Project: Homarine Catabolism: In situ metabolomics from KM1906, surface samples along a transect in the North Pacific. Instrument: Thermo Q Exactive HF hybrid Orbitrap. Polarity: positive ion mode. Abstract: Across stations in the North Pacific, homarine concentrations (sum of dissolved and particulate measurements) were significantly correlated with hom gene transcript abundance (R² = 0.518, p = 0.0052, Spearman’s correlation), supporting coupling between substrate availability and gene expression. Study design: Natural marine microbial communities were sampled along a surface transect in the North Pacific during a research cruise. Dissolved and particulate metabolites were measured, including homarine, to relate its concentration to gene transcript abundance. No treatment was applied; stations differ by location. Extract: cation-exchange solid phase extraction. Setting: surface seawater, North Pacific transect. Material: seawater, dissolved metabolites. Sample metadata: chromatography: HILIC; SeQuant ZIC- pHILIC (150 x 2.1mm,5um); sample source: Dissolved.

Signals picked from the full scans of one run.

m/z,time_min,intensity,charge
432.238,6.49,1.7e4,-
460.270,6.49,1.7e4,-
334.310,6.49,1.6e4,-
189.149,6.49,1.6e4,-
681.484,6.53,1.5e4,-
150.091,6.53,1.5e4,-
190.050,6.54,6.7e4,-
202.144,6.54,1.7e4,-
168.123,6.54,1.7e4,-
216.159,6.54,1.5e4,-
97.051,6.54,1.5e4,-
230.248,6.56,6.2e4,-
263.041,6.56,1.7e4,-
145.097,6.56,1.7e4,-
143.082,6.56,1.7e4,-
318.300,6.56,1.6e4,-
183.169,6.56,1.6e4,-
211.108,6.57,5.3e4,-
141.066,6.57,2.4e4,-
86.084,6.57,1.6e4,-
82.066,6.59,1.9e4,-
183.030,6.59,1.7e4,-
185.117,6.59,1.7e4,-
166.050,6.62,5.9e4,-
165.139,6.62,2.0e4,-
122.060,6.62,1.8e4,-
88.096,6.62,1.7e4,-
225.135,6.64,2.6e4,-
234.134,6.64,1.7e4,-
432.238,6.66,1.5e4,-
246.243,6.67,1.6e4,-
188.032,6.69,2.5e4,-
425.267,6.69,1.8e4,-
157.170,6.70,1.9e4,-
275.176,6.70,1.9e4,-
416.847,6.70,1.5e4,-
198.113,6.72,1.5e4,-
89.060,6.73,2.4e4,-
227.201,6.73,1.8e4,-
128.144,6.73,1.6e4,-
198.149,6.75,2.0e4,-
166.975,6.75,1.8e4,-
68.050,6.78,2.4e4,-
142.086,6.78,2.1e4,-
98.090,6.80,1.9e4,-
183.102,6.80,1.9e4,-
126.128,6.80,1.7e4,-
152.128,6.83,1.7e4,-
213.160,6.83,1.6e4,-
112.062,6.86,8.7e4,-
316.285,6.86,1.9e4,-
160.023,6.86,1.9e4,-
140.034,6.88,2.6e4,-
129.102,6.88,2.3e4,-
457.069,6.88,2.2e4,-
121.040,6.88,1.9e4,-
69.045,6.89,2.7e4,-
85.051,6.89,2.3e4,-
100.040,6.89,2.2e4,-
199.127,6.89,2.1e4,-
663.455,6.89,1.7e4,-
287.007,6.91,6.6e4,-
120.056,6.91,3.1e4,-
106.066,6.91,2.2e4,-
136.112,6.91,1.9e4,-
114.055,6.91,1.8e4,-
194.997,6.91,1.7e4,-
273.254,6.91,1.6e4,-
179.064,6.91,1.5e4,-
212.074,6.92,6.2e4,-
96.056,6.92,3.5e4,-
371.327,6.92,2.1e4,-
445.165,6.92,1.8e4,-
125.096,6.92,1.7e4,-
90.111,6.92,1.7e4,-
136.062,6.92,1.6e4,-
245.981,6.94,6.0e4,-
285.973,6.94,2.5e4,-
196.108,6.94,1.9e4,-
189.148,6.94,1.7e4,-
183.169,6.94,1.6e4,-
172.097,6.95,4.7e4,-
162.113,6.95,3.8e4,-
313.176,6.95,3.3e4,-
269.057,6.95,2.5e4,-
113.071,6.95,2.3e4,-
112.112,6.95,2.0e4,-
184.133,6.95,1.9e4,-
199.049,6.95,1.8e4,-
102.092,6.97,8.9e4,-
216.095,6.97,3.3e4,-
343.154,6.97,3.1e4,-
326.056,6.98,3.8e4,-
154.086,6.98,2.8e4,-
98.090,6.98,2.3e4,-
144.066,6.98,2.1e4,-
217.061,6.98,1.9e4,-
145.097,6.98,1.7e4,-
213.123,6.98,1.6e4,-
153.127,6.98,1.5e4,-
151.144,7.00,6.7e4,-
233.089,7.00,4.8e4,-
244.118,7.00,1.7e4,-
128.071,7.00,1.7e4,-
302.305,7.00,1.6e4,-
194.997,7.00,1.6e4,-
142.080,7.01,4.6e4,-
77.073,7.01,3.0e4,-
175.108,7.01,3.0e4,-
232.039,7.01,2.5e4,-
170.154,7.01,1.9e4,-
268.154,7.01,1.9e4,-
143.107,7.01,1.8e4,-
263.041,7.01,1.8e4,-
116.051,7.03,7.8e4,-
119.053,7.03,5.4e4,-
384.109,7.03,3.5e4,-
153.077,7.03,2.0e4,-
84.045,7.03,2.0e4,-
99.038,7.03,1.9e4,-
388.212,7.03,1.9e4,-
438.379,7.03,1.9e4,-
176.092,7.03,1.6e4,-
104.037,7.03,1.5e4,-
330.264,7.04,2.4e4,-
156.991,7.04,2.4e4,-
117.139,7.04,2.3e4,-
132.121,7.04,2.2e4,-
152.128,7.04,2.1e4,-
105.070,7.04,1.8e4,-
241.003,7.04,1.7e4,-
251.985,7.04,1.6e4,-
85.077,7.06,8.6e4,-
208.170,7.06,2.5e4,-
82.066,7.06,1.7e4,-
101.071,7.08,3.7e4,-
338.870,7.08,2.8e4,-
105.034,7.08,2.3e4,-
234.918,7.08,2.0e4,-
101.079,7.08,1.8e4,-
213.160,7.08,1.7e4,-
136.021,7.09,6.6e4,-
91.051,7.09,3.1e4,-
130.050,7.09,3.0e4,-
139.112,7.09,2.2e4,-
166.975,7.09,1.9e4,-
168.158,7.09,1.9e4,-
126.128,7.09,1.8e4,-
264.159,7.09,1.6e4,-
170.118,7.11,3.3e4,-
118.052,7.12,7.8e4,-
84.081,7.12,3.0e4,-
99.092,7.12,2.8e4,-
144.077,7.12,1.8e4,-
78.956,7.12,1.7e4,-
227.508,7.14,3.0e4,-
198.185,7.14,2.9e4,-
154.050,7.14,2.6e4,-
102.067,7.14,2.5e4,-
318.028,7.14,2.3e4,-
153.091,7.15,2.4e4,-
180.102,7.15,2.2e4,-
117.066,7.15,2.0e4,-
140.082,7.15,1.9e4,-
146.081,7.15,1.6e4,-
187.126,7.17,2.6e4,-
340.348,7.17,2.1e4,-
416.847,7.17,2.0e4,-
189.066,7.18,6.2e4,-
162.985,7.20,2.6e4,-
126.066,7.20,2.2e4,-
80.948,7.20,1.9e4,-
101.079,7.20,1.7e4,-
329.280,7.21,4.6e4,-
382.877,7.21,3.2e4,-
208.935,7.21,3.0e4,-
159.030,7.21,2.8e4,-
137.107,7.21,2.4e4,-
445.165,7.21,2.1e4,-
125.107,7.23,6.1e4,-
234.185,7.23,4.3e4,-
230.916,7.23,2.8e4,-
189.123,7.23,2.7e4,-
73.065,7.24,5.7e4,-
147.080,7.24,4.2e4,-
199.127,7.24,3.5e4,-
117.102,7.24,2.5e4,-
244.118,7.24,2.3e4,-
214.984,7.24,2.2e4,-
130.086,7.26,9.2e4,-
139.988,7.26,5.5e4,-
183.161,7.26,3.7e4,-
316.188,7.26,2.8e4,-
212.033,7.27,4.9e4,-
216.095,7.27,4.8e4,-
234.918,7.27,3.8e4,-
172.152,7.27,2.8e4,-
552.871,7.27,2.6e4,-
335.978,7.29,5.4e4,-
144.927,7.29,5.4e4,-
206.140,7.29,4.2e4,-
401.887,7.29,3.6e4,-
399.891,7.29,3.3e4,-
322.910,7.29,3.3e4,-
354.099,7.30,4.6e4,-
469.938,7.30,2.9e4,-
157.170,7.30,2.0e4,-
97.040,7.32,6.9e4,-
96.056,7.32,5.5e4,-
106.948,7.32,4.1e4,-
84.058,7.32,3.9e4,-
88.113,7.33,7.9e4,-
101.108,7.33,4.3e4,-
112.087,7.33,4.1e4,-
110.072,7.33,3.5e4,-
104.968,7.33,3.4e4,-
138.066,7.33,3.0e4,-
66.035,7.33,2.9e4,-
108.927,7.33,2.7e4,-
136.994,7.35,6.6e4,-
163.001,7.35,6.1e4,-
239.065,7.35,5.1e4,-
148.112,7.35,3.9e4,-
195.122,7.35,3.4e4,-
123.056,7.35,3.2e4,-
180.383,7.36,6.6e4,-
115.948,7.36,4.8e4,-
120.056,7.36,3.7e4,-
100.937,7.38,8.4e4,-
156.991,7.38,4.1e4,-
392.287,7.38,3.6e4,-
118.419,7.39,5.0e4,-
150.964,7.39,4.2e4,-
175.072,7.39,4.1e4,-
420.332,7.39,3.2e4,-
136.022,7.41,8.3e4,-
191.111,7.41,5.8e4,-
227.505,7.41,5.7e4,-
133.134,7.41,5.5e4,-
181.643,7.41,5.2e4,-
304.248,7.41,4.6e4,-
186.196,7.41,3.5e4,-
164.136,7.41,3.5e4,-
67.042,7.41,3.0e4,-
112.076,7.42,6.9e4,-
87.056,7.42,4.7e4,-
191.164,7.42,4.1e4,-
111.067,7.42,3.4e4,-
382.130,7.42,3.2e4,-
107.061,7.42,3.1e4,-
332.185,7.42,2.9e4,-
89.071,7.44,6.3e4,-
212.074,7.44,6.1e4,-
88.051,7.44,3.8e4,-
208.935,7.44,3.7e4,-
188.031,7.44,3.3e4,-
357.099,7.44,3.0e4,-
261.121,7.45,7.7e4,-
125.090,7.45,6.2e4,-
212.212,7.45,6.1e4,-
142.080,7.45,5.2e4,-
168.946,7.45,4.4e4,-
195.088,7.45,3.6e4,-
256.166,7.45,3.5e4,-
126.066,7.45,3.3e4,-
103.087,7.47,5.2e4,-
227.508,7.47,4.6e4,-
127.087,7.47,3.1e4,-
118.419,7.48,4.8e4,-
142.123,7.50,3.6e4,-
100.040,7.50,3.5e4,-
123.103,7.51,7.8e4,-
369.135,7.51,6.3e4,-
156.150,7.51,4.0e4,-
536.166,7.51,3.7e4,-
162.984,7.51,3.5e4,-
99.092,7.51,3.3e4,-
353.936,7.51,2.9e4,-
145.097,7.51,2.4e4,-
86.097,7.53,9.3e4,-
218.970,7.53,7.1e4,-
259.996,7.53,4.5e4,-
193.095,7.53,3.8e4,-
158.118,7.53,3.7e4,-
338.870,7.53,3.5e4,-
126.104,7.53,3.2e4,-
84.057,7.53,2.7e4,-
118.154,7.55,3.9e4,-
116.127,7.55,3.5e4,-
110.060,7.55,2.2e4,-
294.952,7.56,8.9e4,-
117.755,7.56,6.7e4,-
118.419,7.56,6.7e4,-
116.035,7.56,4.2e4,-
189.113,7.56,3.9e4,-
93.045,7.56,3.6e4,-
285.200,7.56,3.2e4,-
202.180,7.56,2.6e4,-
186.185,7.56,2.5e4,-
143.107,7.56,2.3e4,-
165.139,7.56,1.8e4,-
155.154,7.58,4.1e4,-
197.067,7.58,2.5e4,-
134.102,7.59,4.1e4,-
112.087,7.59,3.7e4,-
63.064,7.59,3.5e4,-
128.107,7.59,2.4e4,-
140.082,7.61,3.4e4,-
384.359,7.61,3.2e4,-
420.332,7.61,2.9e4,-
243.207,7.61,2.5e4,-
120.056,7.61,2.3e4,-
151.097,7.61,2.3e4,-
139.112,7.61,2.2e4,-
234.185,7.62,3.6e4,-
227.503,7.62,2.6e4,-
127.075,7.62,2.2e4,-
140.107,7.62,2.0e4,-
136.076,7.62,1.9e4,-
155.118,7.62,1.8e4,-
147.080,7.64,3.2e4,-
382.130,7.64,2.7e4,-
191.053,7.64,2.1e4,-
680.481,7.64,1.9e4,-
355.368,7.66,4.6e4,-
193.134,7.66,2.2e4,-
248.164,7.66,2.1e4,-
366.373,7.66,1.7e4,-
185.117,7.66,1.5e4,-
312.040,7.67,6.0e4,-
342.107,7.67,2.3e4,-
154.059,7.67,1.7e4,-
160.023,7.67,1.6e4,-
225.134,7.69,2.2e4,-
98.091,7.69,1.9e4,-
334.310,7.69,1.9e4,-
166.108,7.69,1.7e4,-
87.064,7.69,1.7e4,-
158.137,7.70,2.1e4,-
188.128,7.70,2.1e4,-
289.248,7.70,2.0e4,-
115.087,7.72,2.3e4,-
71.069,7.72,1.7e4,-
142.061,7.72,1.6e4,-
152.071,7.73,4.5e4,-
188.032,7.73,2.0e4,-
136.112,7.73,2.0e4,-
157.170,7.73,1.8e4,-
131.162,7.73,1.8e4,-
100.051,7.75,3.4e4,-
102.067,7.75,1.9e4,-
438.379,7.75,1.8e4,-
82.066,7.75,1.7e4,-
273.253,7.75,1.6e4,-
124.039,7.75,1.6e4,-
231.159,7.75,1.5e4,-
158.081,7.76,3.0e4,-
186.197,7.76,2.7e4,-
152.128,7.76,2.1e4,-
141.091,7.76,1.8e4,-
171.186,7.76,1.7e4,-
137.107,7.76,1.5e4,-
111.044,7.78,4.6e4,-
106.075,7.78,1.5e4,-
141.034,7.80,3.7e4,-
262.144,7.81,2.2e4,-
208.181,7.81,1.6e4,-
105.068,7.81,1.5e4,-
324.217,7.83,1.6e4,-
109.040,7.84,5.4e4,-
130.065,7.84,1.9e4,-
117.103,7.84,1.7e4,-
273.076,7.84,1.6e4,-
275.104,7.84,1.5e4,-
146.081,7.86,9.1e4,-
216.066,7.86,3.7e4,-
191.139,7.86,3.1e4,-
122.060,7.86,1.7e4,-
228.123,7.86,1.6e4,-
128.071,7.87,7.7e4,-
135.055,7.87,5.4e4,-
314.147,7.87,1.9e4,-
137.046,7.87,1.7e4,-
112.040,7.89,6.4e4,-
295.058,7.89,2.7e4,-
680.480,7.89,2.2e4,-
188.027,7.89,2.1e4,-
167.056,7.89,2.1e4,-
200.128,7.89,1.6e4,-
226.211,7.89,1.5e4,-
93.138,7.90,3.7e4,-
402.884,7.90,2.0e4,-
158.137,7.90,1.9e4,-
117.111,7.90,1.8e4,-
215.164,7.90,1.8e4,-
246.243,7.90,1.7e4,-
131.162,7.90,1.7e4,-
137.984,7.90,1.6e4,-
209.013,7.90,1.5e4,-
212.074,7.92,4.6e4,-
